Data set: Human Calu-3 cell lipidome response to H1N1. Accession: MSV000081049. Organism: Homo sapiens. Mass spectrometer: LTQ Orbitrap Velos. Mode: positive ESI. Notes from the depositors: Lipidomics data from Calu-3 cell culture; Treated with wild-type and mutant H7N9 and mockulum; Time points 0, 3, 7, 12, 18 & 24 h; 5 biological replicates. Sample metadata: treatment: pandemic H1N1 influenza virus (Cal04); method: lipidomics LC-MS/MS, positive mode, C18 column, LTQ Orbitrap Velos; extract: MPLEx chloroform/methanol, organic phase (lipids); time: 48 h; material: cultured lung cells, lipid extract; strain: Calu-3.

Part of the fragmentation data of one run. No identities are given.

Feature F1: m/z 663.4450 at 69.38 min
       m/e     I(rel)
=====================
  495.2591        100
  551.3202         71
  607.3818         20
  439.1969         13

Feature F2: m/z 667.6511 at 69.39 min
       m/e     I(rel)
=====================
  311.2902        100
  312.2935         93
  109.0996         16
  123.1153          9
   95.0845          9
  548.1961          8
  600.2930          7
  411.2159          7
  177.1605          7
  569.8702          7

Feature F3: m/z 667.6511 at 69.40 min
       m/e     I(rel)
=====================
  311.2940        100
  312.2946         67
  649.7866         67
  611.4268         36
  650.6958         34
  609.0125         19
  610.2191         17
  449.6716         17
  543.6484         16
  515.4885         16

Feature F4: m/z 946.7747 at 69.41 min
       m/e     I(rel)
=====================
  601.5447        100
  929.7992         45
  647.5546         17
  649.5731         11
  625.5895          9
  599.5435          6
  311.1833          4
  911.8402          3
  603.5835          3
  627.6382          3

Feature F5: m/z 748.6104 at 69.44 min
       m/e     I(rel)
=====================
  183.9790        100
  185.0345          8
  730.6606          5
  364.1806          4
  731.5887          3
  729.8483          3
  186.0295          2

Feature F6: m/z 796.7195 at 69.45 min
       m/e     I(rel)
=====================
  551.4857        100
  184.0705         86
  550.4819         67
  496.4363         63
  497.4403         58
  523.4551         51
  522.4519         50
  579.5169         38
   95.0842         37
  109.0998         27

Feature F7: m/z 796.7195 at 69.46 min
       m/e     I(rel)
=====================
  551.5219        100
  496.5008         73
  550.5167         72
  497.4896         63
  579.5672         56
  523.5118         47
  779.7543         42
  522.5143         40
  578.5640         32
  525.5237         30

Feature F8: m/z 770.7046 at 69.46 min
       m/e     I(rel)
=====================
  184.0706        100
  525.4705         25
  496.4365         17
  524.4673         17
  497.4400         17
  711.5171          6
  495.4306          6
  553.5010          6
  552.4913          5
  523.4701          3

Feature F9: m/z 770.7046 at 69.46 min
       m/e     I(rel)
=====================
  524.5053        100
  497.5903         79
  496.5547         77
  525.5577         66
  552.7400         25
  711.6547         25
  553.7816         23
  184.0946         20
  523.4981         14
  495.5076         10

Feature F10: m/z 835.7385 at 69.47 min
       m/e     I(rel)
=====================
  817.7194        100
  565.4795         93
  808.8958         71
  424.1841         53
  533.5591         50
  806.6630         49
  764.6627         47
  793.9763         46
  311.1952         46
  562.7316         45

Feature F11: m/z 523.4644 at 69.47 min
       m/e     I(rel)
=====================
  523.4635        100
   95.0843         85
  109.0997         62
  123.1151         33
  211.2023         25
   97.0999         24
  239.2333         17
  137.1305         17
  111.1153         16
  151.1458          5

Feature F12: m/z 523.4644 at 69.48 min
       m/e     I(rel)
=====================
  211.1775        100
  239.2130         82
  137.0507         13
  123.0842         13
  109.0518         10
  221.2403         10
  193.2371          7
  151.1547          7
  265.2801          5
  266.3010          5

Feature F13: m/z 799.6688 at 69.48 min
       m/e     I(rel)
=====================
  799.6673        100
   95.0844         54
  549.4794         49
  495.4336         43
  109.0998         40
  521.4487         36
  184.0705         35
   97.1000         21
  577.5102         20
  571.4611         20

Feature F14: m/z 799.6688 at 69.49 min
       m/e     I(rel)
=====================
  571.5657        100
  517.5187         73
  543.5336         61
  599.5732         56
  545.5544         30
  549.5388         12
  495.5323          9
  577.6061          8
  521.5475          6
  523.6100          4

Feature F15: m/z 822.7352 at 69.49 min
       m/e     I(rel)
=====================
  184.0707        100
  522.4524         93
  523.4555         84
  551.4868         65
  550.4829         54
  577.5018         51
  576.4989         38
  521.4489         30
   95.0844         30
  605.5326         28

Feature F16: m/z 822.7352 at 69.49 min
       m/e     I(rel)
=====================
  522.5688        100
  523.5510         94
  551.5547         78
  550.5773         66
  805.8085         62
  577.5854         57
  576.6089         44
  605.6141         35
  521.5928         35
  549.5793         31

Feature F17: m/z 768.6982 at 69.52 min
       m/e     I(rel)
=====================
  495.4441        100
  523.5859         61
  551.6268         49
  709.5411         12
  509.6770          3
  497.3197          3

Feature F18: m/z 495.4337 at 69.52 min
       m/e     I(rel)
=====================
  495.4333        100
   95.0843         60
  109.0997         47
  123.1152         20
  183.1715         17
  211.2023         16
   97.0999         16
  239.2332          9
  111.1153          9
  137.1306          8

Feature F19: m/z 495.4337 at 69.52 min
       m/e     I(rel)
=====================
  211.1223        100
  439.1565         82
  239.2893         68
  183.1668         61
  109.1164         35
  123.1302         24
  137.0980         16
  440.3761         13
  193.1618         11
  165.1559          8

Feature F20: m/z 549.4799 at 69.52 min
       m/e     I(rel)
=====================
  549.4800        100
   95.0844         21
  109.0998         15
   97.1000         10
  123.1153         10
  265.2489          9
  135.1150          9
  121.0996          9
  211.2025          8
  111.1154          7

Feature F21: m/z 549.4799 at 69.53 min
       m/e     I(rel)
=====================
  265.1884        100
  211.1139         51
  237.1948         44
  239.2116         33
  321.2157         25
  313.3108         22
  247.1649         20
  135.1031         16
  137.0988         14
  219.1307         13

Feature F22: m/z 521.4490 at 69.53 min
       m/e     I(rel)
=====================
  521.4482        100
   95.0843         18
  109.0998         15
  183.1716          8
  123.1152          8
   97.1000          7
  135.1149          7
  121.0995          7
  265.2489          7
  211.2024          6

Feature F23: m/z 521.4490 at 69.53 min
       m/e     I(rel)
=====================
  265.2268        100
  237.1924         60
  211.1413         40
  183.1173         39
  285.2316         28
  321.2556         19
  247.2359         19
  135.0848         16
  447.4496         16
  121.0750         13

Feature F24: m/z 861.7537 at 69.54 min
       m/e     I(rel)
=====================
  581.5013        100
  716.7682         62
  634.7749         61
  605.6357         50
  585.5466         45
  577.5658         45
  608.5050         44
  844.7565         39
  379.4308         38
  184.1684         34

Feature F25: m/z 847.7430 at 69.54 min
       m/e     I(rel)
=====================
  576.4991        100
  548.4681         69
  575.4957         45
  547.4645         36
   95.0844         23
  184.0708         23
  237.2181         18
  109.0999         18
  121.0996         16
  135.1151         15

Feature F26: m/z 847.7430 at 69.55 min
       m/e     I(rel)
=====================
  537.5723        100
  535.5504         69
  509.5796         51
  563.5735         33
  576.6090         18
  549.6014         12
  591.6824         11
  623.6558          8
  830.9414          7
  575.6135          7

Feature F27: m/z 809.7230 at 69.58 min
       m/e     I(rel)
=====================
  791.9906        100
  497.4423         64
  750.4697         49
  481.5034         40
  527.6093         35
  261.1987         33
  611.4541         33
  581.5718         31
  563.2859         28
  570.1695         28

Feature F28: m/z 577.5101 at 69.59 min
       m/e     I(rel)
=====================
  577.5099        100
   95.0844         82
  109.0998         58
   97.1000         40
  121.0996         36
  135.1150         34
  123.1153         28
  265.2489         24
  111.1154         18
  149.1304         17

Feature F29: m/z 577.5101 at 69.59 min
       m/e     I(rel)
=====================
  265.2310        100
  239.2070         41
  313.2844         24
  266.3162         24
  321.2946         23
  247.2366         23
  237.1907         19
  502.5406         13
  238.2419         13
  135.0569         12

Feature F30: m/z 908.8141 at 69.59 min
       m/e     I(rel)
=====================
  184.0706        100
  283.2591         30
  311.2901         23
  563.4946         18
  185.0741         17
   95.0844          9
  109.0997          5
  121.0994          5
  186.0747          4
   97.0999          3

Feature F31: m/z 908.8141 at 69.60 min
       m/e     I(rel)
=====================
  563.6449        100
  311.3391         54
  849.7920         38
  626.0985         28
  890.2028         24
  891.9370         23
  891.1226         20
  652.6184         18
  649.5553         17
  184.1506         16

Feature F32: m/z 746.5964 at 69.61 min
       m/e     I(rel)
=====================
  184.0287        100
  727.7964         12
  728.9948          9
  703.3479          8
  686.9723          4
  685.7617          4
  462.4269          3
  185.1409          3
  547.4819          2
  634.5905          2

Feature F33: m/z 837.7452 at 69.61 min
       m/e     I(rel)
=====================
  654.6053        100
  184.0704         48
  778.5962         33
  146.9798         21
  791.1132          8
  659.2483          7
  538.4868          7
  242.0287          7
  389.2654          7
  509.5104          7

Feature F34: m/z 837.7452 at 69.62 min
       m/e     I(rel)
=====================
  778.6387        100
  583.5044         20
  820.1521         18
  529.4626         13
  597.4813         12
  625.7085         12
  543.5073         11
  527.6106         10
  752.5094         10
  796.0253          9

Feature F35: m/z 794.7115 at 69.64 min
       m/e     I(rel)
=====================
  549.5842        100
  523.5293        100
  495.5135         99
  521.4848         90
  577.5803         50
  777.8024         28
  551.5688         11
  493.5433          8
  605.7308          5
  467.5366          4

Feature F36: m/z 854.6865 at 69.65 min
       m/e     I(rel)
=====================
  836.7311        100
  598.5087         33
  287.2334         31
  523.6282         24
  626.6384         23
  550.5714         18
  837.9114         14
  184.1251         14
  549.5535         14
  288.3001         14

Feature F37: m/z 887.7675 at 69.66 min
       m/e     I(rel)
=====================
  631.7445        100
  621.6929         61
  636.3494         59
  597.5821         46
  634.7214         43
  635.5034         41
  607.5681         40
  879.7043         35
  581.5830         35
  633.6188         33

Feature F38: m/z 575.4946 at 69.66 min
       m/e     I(rel)
=====================
  575.4953        100
   95.0844         92
  109.0998         59
  121.0996         57
  135.1149         51
   97.1000         38
  123.1152         36
  149.1304         25
  137.1306         21
   93.0687         20

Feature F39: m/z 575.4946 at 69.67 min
       m/e     I(rel)
=====================
  319.2631        100
  265.2459         88
  339.2999         78
  237.2009         67
  263.2114         50
  313.2959         47
  501.5280         37
  245.2151         26
  311.2938         25
  239.2207         25

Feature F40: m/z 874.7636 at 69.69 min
       m/e     I(rel)
=====================
  184.0706        100
  575.4877         96
  603.5175         83
  577.5017         78
  574.4825         76
  576.4987         73
  602.5139         70
   95.0844         46
  109.0998         32
  121.0995         28

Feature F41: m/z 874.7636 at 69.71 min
       m/e     I(rel)
=====================
  857.7177        100
  575.5249         55
  603.5505         52
  574.5297         44
  602.5389         38
  577.5470         33
  576.5326         28
  573.5624         13
  601.5998         13
  839.7684         11

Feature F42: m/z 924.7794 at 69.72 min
       m/e     I(rel)
=====================
  184.0705        100
   95.0844         71
  603.5167         52
  109.0998         48
  602.5142         47
  121.0996         42
  135.1150         39
  119.0839         34
   91.0531         33
  133.0994         32

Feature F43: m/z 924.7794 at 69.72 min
       m/e     I(rel)
=====================
  907.8810        100
  603.5529         30
  602.5730         28
  625.5565         15
  626.5009         10
  576.6466         10
  601.5291          9
  577.5397          9
  627.5487          9
  624.5459          8

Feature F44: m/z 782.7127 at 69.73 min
       m/e     I(rel)
=====================
  184.0706        100
   95.0843         77
  109.0997         55
  146.9796         43
  509.4470         41
   97.1000         30
  123.1153         27
  523.4641         25
  537.4753         22
  137.1299         18

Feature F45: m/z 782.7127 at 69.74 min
       m/e     I(rel)
=====================
  509.4191        100
  537.5051         96
  523.5587         62
  723.5912         30
  551.6347         25
  565.6123         13
  495.5324         13
  764.7128         10
  599.4777          7
  538.1793          4

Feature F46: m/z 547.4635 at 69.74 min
       m/e     I(rel)
=====================
  547.4642        100
   95.0844         29
  109.0998         21
  123.1153         15
  121.0996         14
  135.1150         12
  263.2333         11
   97.1000         10
  211.2025         10
  137.1306          8

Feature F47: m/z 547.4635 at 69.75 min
       m/e     I(rel)
=====================
  319.2842        100
  263.2108         65
  237.1945         45
  311.2318         41
  285.3002         40
  473.4924         29
  211.1871         29
  245.2361         28
  135.0390         23
  149.1480         17

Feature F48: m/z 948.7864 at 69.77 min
       m/e     I(rel)
=====================
  931.8477        100
  649.5524         40
  601.5376         30
  651.6565         20
  627.6147          7
  913.8602          6
  599.6285          6
  603.6526          4
  339.2745          3
  623.6984          3

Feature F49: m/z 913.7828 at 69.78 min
       m/e     I(rel)
=====================
  184.0705        100
  913.7761         61
  185.0739          8
  633.5317          4
   95.0839          4
  124.9985          4
  329.2736          3
  573.4374          3
  592.5269          3
  282.1511          3

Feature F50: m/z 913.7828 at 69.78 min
       m/e     I(rel)
=====================
  633.6191        100
  585.5303         88
  659.7217         78
  657.7032         71
  895.8152         63
  673.8571         54
  885.1265         46
  886.1057         38
  338.3379         36
  883.0530         34

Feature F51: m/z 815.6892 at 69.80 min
       m/e     I(rel)
=====================
  799.7786        100
  797.7947         83
  617.7848         14
  615.7377         13
  780.0088         13
  587.8438         12
  753.8524         12
  667.7808         11
  503.5769         11
  621.3825         10

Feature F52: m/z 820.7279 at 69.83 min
       m/e     I(rel)
=====================
  548.4673        100
  550.4821         75
  524.4669         72
  576.4985         72
  547.4636         46
   95.0843         44
  523.4633         42
  575.4944         31
  522.4520         28
  109.0997         27

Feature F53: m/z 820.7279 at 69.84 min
       m/e     I(rel)
=====================
  576.5955        100
  524.5746         99
  550.4999         94
  548.4954         90
  578.5227         56
  523.5342         54
  547.5710         40
  549.5607         35
  804.7844         32
  575.5177         31

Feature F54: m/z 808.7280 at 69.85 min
       m/e     I(rel)
=====================
  791.0215        100
  537.6163         97
  678.7045         70
  739.7036         69
  791.6429         68
  797.8643         64
  749.5963         60
  779.2036         59
  697.5935         54
  725.8823         43

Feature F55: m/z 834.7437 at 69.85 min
       m/e     I(rel)
=====================
  535.4642        100
  563.4943         51
  575.4947         43
  184.0706         28
  603.5256         24
   95.0843         23
  549.4793         19
  109.0998         19
  589.5099         19
  265.2485         13

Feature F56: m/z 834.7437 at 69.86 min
       m/e     I(rel)
=====================
  535.6212        100
  603.6645         39
  563.5288         31
  549.6128         31
  575.6307         28
  817.8528         25
  589.7672         17
  547.6135         13
  537.6816         12
  577.7562         10

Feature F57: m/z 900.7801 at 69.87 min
       m/e     I(rel)
=====================
  184.0708        100
   95.0844         89
  109.0998         54
  121.0996         43
  135.1150         32
  123.1153         32
   93.0688         29
  603.5173         29
  602.5145         28
   96.0877         27

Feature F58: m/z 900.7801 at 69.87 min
       m/e     I(rel)
=====================
  883.8175        100
  601.5806         29
  603.5872         25
  602.5710         25
  600.6143         20
  882.8969         10
  599.5934          6
  865.9052          6
  884.6377          4
  605.5764          3

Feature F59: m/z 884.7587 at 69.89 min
       m/e     I(rel)
=====================
  866.8390        100
  601.5437         94
  602.5591         61
  599.4827         37
  575.4932         30
  573.6292         29
  600.5948         27
  605.0955         26
  628.7493         26
  866.0199         25

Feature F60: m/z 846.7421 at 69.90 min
       m/e     I(rel)
=====================
  573.4795        100
  549.4803         93
  575.4954         81
  547.4642         66
  601.5103         45
   95.0843         45
  109.0998         35
  121.0996         28
  123.1151         25
  135.1149         20

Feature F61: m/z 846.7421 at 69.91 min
       m/e     I(rel)
=====================
  829.7518        100
  575.5347         78
  573.5284         76
  549.5239         73
  547.6086         40
  601.5436         32
  811.7482         23
  577.5649         19
  523.4739         15
  551.5339         13

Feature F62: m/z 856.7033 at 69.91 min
       m/e     I(rel)
=====================
  183.9980        100
  600.6092         79
  838.8014         58
  599.5833         35
  574.6831         21
  602.5986         17
  601.7444         15
  592.5789          8
  837.8256          8
  628.6083          8

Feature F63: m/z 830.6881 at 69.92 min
       m/e     I(rel)
=====================
  574.6162        100
  602.6562         55
  812.7241         53
  573.4788         48
  184.1515         47
  313.2340         38
  500.5961         36
  603.8914         23
  499.7177         21
  620.8820         16

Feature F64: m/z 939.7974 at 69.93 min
       m/e     I(rel)
=====================
  921.8956        100
  631.6051         93
  655.5510         63
  879.8119         57
  921.1469         37
  657.6759         28
  684.6609         26
  880.9371         25
  922.7578         25
  683.6873         25

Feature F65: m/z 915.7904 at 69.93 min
       m/e     I(rel)
=====================
  184.0706        100
  915.7929         22
  185.0746         10
  124.9983          5
  121.0990          3
  400.9835          3
   97.0999          3
   95.0846          3
  144.0275          3
  213.0199          3

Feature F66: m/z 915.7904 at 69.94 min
       m/e     I(rel)
=====================
  898.6606        100
  633.6703         71
  897.7603         65
  855.8408         40
  635.5881         40
  732.4650         40
  585.5646         39
  733.6490         35
  611.6836         34
  647.6546         34

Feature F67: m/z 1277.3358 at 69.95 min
       m/e     I(rel)
=====================
  355.0345        100
 1218.6594         85
  503.3217         66
  281.0971         65
 1260.5039         61
  431.1774         48
  357.0264         35
  429.1786         29
 1261.4304         27
  545.6549         26

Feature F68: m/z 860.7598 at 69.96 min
       m/e     I(rel)
=====================
  562.4824        100
  590.5136         73
  576.4978         58
  184.0705         55
  561.4800         50
   95.0844         42
  564.4986         35
  589.5101         31
  575.4930         29
  602.5159         28

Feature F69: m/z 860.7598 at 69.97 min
       m/e     I(rel)
=====================
  537.4443        100
  587.6023         75
  605.5790         62
  549.6698         53
  535.5438         45
  607.7537         34
  561.6447         33
  523.5952         32
  531.6907         26
  545.4807         25

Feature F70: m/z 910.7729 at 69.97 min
       m/e     I(rel)
=====================
  184.0706        100
  589.5101         98
   95.0843         74
  563.4945         61
  109.0998         54
  121.0996         53
  611.4941         47
  135.1149         47
  203.1765         43
  625.5095         41

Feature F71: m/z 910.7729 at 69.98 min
       m/e     I(rel)
=====================
  893.2419        100
  891.9493         63
  628.6774         58
  851.1830         57
  627.5559         56
  894.1360         51
  854.8358         37
  601.6642         33
  625.5533         33
  654.6848         28

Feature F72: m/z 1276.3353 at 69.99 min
       m/e     I(rel)
=====================
 1259.3719        100
 1258.7020         56
 1217.3400         55
 1221.3944         48
 1216.2571         45
 1177.2473         44
 1084.7900         43
 1260.0763         38
  698.5458         32
 1232.7797         30

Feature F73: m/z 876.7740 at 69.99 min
       m/e     I(rel)
=====================
  184.0704        100
  577.5024         49
  576.4897         32
   95.0844         28
  146.9793         28
  579.5110         26
  575.4888         25
  603.5115         24
  578.5032         24
  817.5994         24

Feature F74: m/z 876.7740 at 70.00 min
       m/e     I(rel)
=====================
  595.5300        100
  597.5588         89
  621.5433         89
  859.8756         82
  599.5586         55
  817.7031         47
  623.5107         38
  577.5974         25
  571.5330         21
  603.6906         19

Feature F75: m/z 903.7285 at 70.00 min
       m/e     I(rel)
=====================
  903.7257        100
   95.0843         45
  601.5098         40
  599.4935         36
  184.0703         34
  621.4760         31
  109.0997         29
  623.4908         26
  121.0994         25
  135.1149         21

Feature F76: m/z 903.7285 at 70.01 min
       m/e     I(rel)
=====================
  623.5365        100
  621.5441         98
  625.5566         23
  622.5532         21
  624.5123         18
  597.5665         14
  885.8546         13
  649.5825         12
  646.5111         10
  886.8154         10

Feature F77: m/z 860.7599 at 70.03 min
       m/e     I(rel)
=====================
  561.4794        100
  589.5105         69
  575.4955         69
  563.4945         33
  184.0706         32
   95.0844         27
  135.1150         21
  109.0999         20
  121.0996         19
  601.5103         18

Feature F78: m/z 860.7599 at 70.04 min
       m/e     I(rel)
=====================
  842.4985        100
  561.6669         62
  802.7886         57
  851.9297         57
  439.5370         41
  843.7192         37
  589.5568         30
  575.6561         29
  578.7153         29
  464.5619         25

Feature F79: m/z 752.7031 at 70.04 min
       m/e     I(rel)
=====================
  479.4386        100
  735.7203         81
  563.6023         37
  453.4288         36
  734.8734         31
  507.5430         26
  392.3597         22
  535.6182         14
  481.5094         12
  467.4689         10

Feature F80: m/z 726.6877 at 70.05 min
       m/e     I(rel)
=====================
  708.5490        100
  709.5629         91
  453.4524         74
  364.2672         57
  667.5868         51
  481.4584         47
  710.6565         31
  668.6600         30
  427.5253         30
  390.3653         24

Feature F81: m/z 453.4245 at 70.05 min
       m/e     I(rel)
=====================
  453.4244        100
   95.0843         35
  155.1406         32
  109.0997         13
   97.0998         13
  137.1304         12
  213.1816         10
  327.0736          8
  123.1152          7
  239.2328          6

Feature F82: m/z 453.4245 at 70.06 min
       m/e     I(rel)
=====================
  281.3260        100
  197.1682         72
  225.1065         65
  140.9701         45
   99.1098         41
  263.2777         40
  213.1227         31
  169.1638         27
  183.1385         21
  127.1229         20

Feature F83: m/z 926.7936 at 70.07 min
       m/e     I(rel)
=====================
   95.0843        100
  627.5182         85
  629.5320         77
  109.0997         59
  184.0705         59
  602.5130         56
  626.5129         55
  628.5293         52
  121.0994         52
  603.5171         48

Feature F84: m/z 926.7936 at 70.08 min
       m/e     I(rel)
=====================
  909.8602        100
  627.5741         15
  599.5398         14
  908.9071         13
  671.5684         13
  626.5924         13
  645.5525         12
  602.6311         10
  629.6200          9
  628.6171          9

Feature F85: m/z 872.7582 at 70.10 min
       m/e     I(rel)
=====================
  855.8124        100
  599.6010         36
  577.5988         30
  573.5554         27
  575.5875         25
  601.5444         17
  549.5403         17
  837.8762         11
  603.6634          9
  523.5908          8

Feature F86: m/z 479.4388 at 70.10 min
       m/e     I(rel)
=====================
   97.1000        100
  111.1154         43
   95.0844         28
  479.4391         15
  109.0998         15
  155.1409          9
  125.1307          9
  123.1153          8
  137.1303          6
  135.1150          6

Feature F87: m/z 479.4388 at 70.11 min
       m/e     I(rel)
=====================
  307.2902        100
  289.2341         33
  197.1754         22
  123.0293         18
  121.0841         14
  137.0771         12
  163.1423         11
  135.0205         11
  219.1371         11
  109.1400         10

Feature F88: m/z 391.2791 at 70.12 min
       m/e     I(rel)
=====================
  363.2039        100
  373.4461         80
  380.3869         78
  375.6956         76
  177.0484         74
  264.8829         49
  261.1219         41
  219.2769         38
  383.9732         23
  135.1671         20

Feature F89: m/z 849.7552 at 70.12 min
       m/e     I(rel)
=====================
  550.4817        100
  576.4969         76
   95.0842         58
  184.0707         55
  575.4895         48
  549.4776         48
  109.0997         46
  578.5129         41
  604.5306         34
  537.5172         32

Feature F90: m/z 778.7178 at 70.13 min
       m/e     I(rel)
=====================
  751.9154        100
  747.1780         91
  654.6992         71
  745.1901         55
  760.7252         52
  736.4070         52
  695.3381         50
  617.4465         49
  762.0789         45
  184.0276         41

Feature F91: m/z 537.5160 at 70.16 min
       m/e     I(rel)
=====================
   95.0843        100
  109.0997         63
  282.2752         61
   97.0999         38
  123.1152         35
  299.3017         34
  300.0580         26
  239.2335         24
  281.0468         21
  137.1306         19

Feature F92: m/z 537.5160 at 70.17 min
       m/e     I(rel)
=====================
  225.2323        100
  481.3621         24
  300.2445         18
  123.1184         15
  479.5706         14
  482.3540         13
  253.2874         12
  477.0932         12
  508.0194         11
  491.1965         11

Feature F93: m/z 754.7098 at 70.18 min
       m/e     I(rel)
=====================
  736.8948        100
  613.6562         85
  481.5718         80
  737.8472         71
  392.3751         58
  735.9391         54
  509.6197         52
  696.7930         50
  695.6555         43
  495.4717         40

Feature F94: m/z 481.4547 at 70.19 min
       m/e     I(rel)
=====================
  281.3264        100
  463.4415         52
  155.1212         46
  309.3444         41
  241.0773         35
  197.2482         34
  123.0855         33
  141.1441         31
  127.1061         31
  109.0620         28

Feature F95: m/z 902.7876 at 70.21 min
       m/e     I(rel)
=====================
  184.0706        100
   95.0844         20
  603.5192         19
  109.0997         12
   97.0999         11
  602.5055         10
  601.5086          8
  843.6174          8
  146.9799          7
  135.1145          7

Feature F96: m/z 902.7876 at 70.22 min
       m/e     I(rel)
=====================
  621.5276        100
  885.8468         69
  647.6212         66
  564.6055         61
  599.5511         49
  563.5802         32
  623.5972         30
  843.6947         28
  625.6520         23
  590.7241         20

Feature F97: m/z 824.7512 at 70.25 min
       m/e     I(rel)
=====================
  551.4861        100
  579.5164         93
  524.4675         87
  550.4819         85
  525.4704         79
  578.5143         64
  184.0704         50
   95.0843         36
  523.4641         30
  109.0996         30

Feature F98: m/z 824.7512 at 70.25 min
       m/e     I(rel)
=====================
  579.5868        100
  525.5334         91
  524.5766         89
  551.5668         80
  578.6042         72
  550.5634         68
  807.8375         36
  523.5437         33
  549.6137         22
  577.5925         18

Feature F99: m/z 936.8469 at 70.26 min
       m/e     I(rel)
=====================
  311.2899        100
  283.2589         45
   95.0843         31
  589.5090         27
  591.5248         20
  121.0994         20
  109.0997         19
  637.5095         16
  135.1147         15
   91.0529         14

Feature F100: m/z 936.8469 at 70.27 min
       m/e     I(rel)
=====================
  283.2747        100
  851.8595         72
  311.2603         65
  915.6299         58
  684.7074         49
  681.8401         48
  906.6951         40
  683.6509         37
  919.2911         36
  894.7811         33
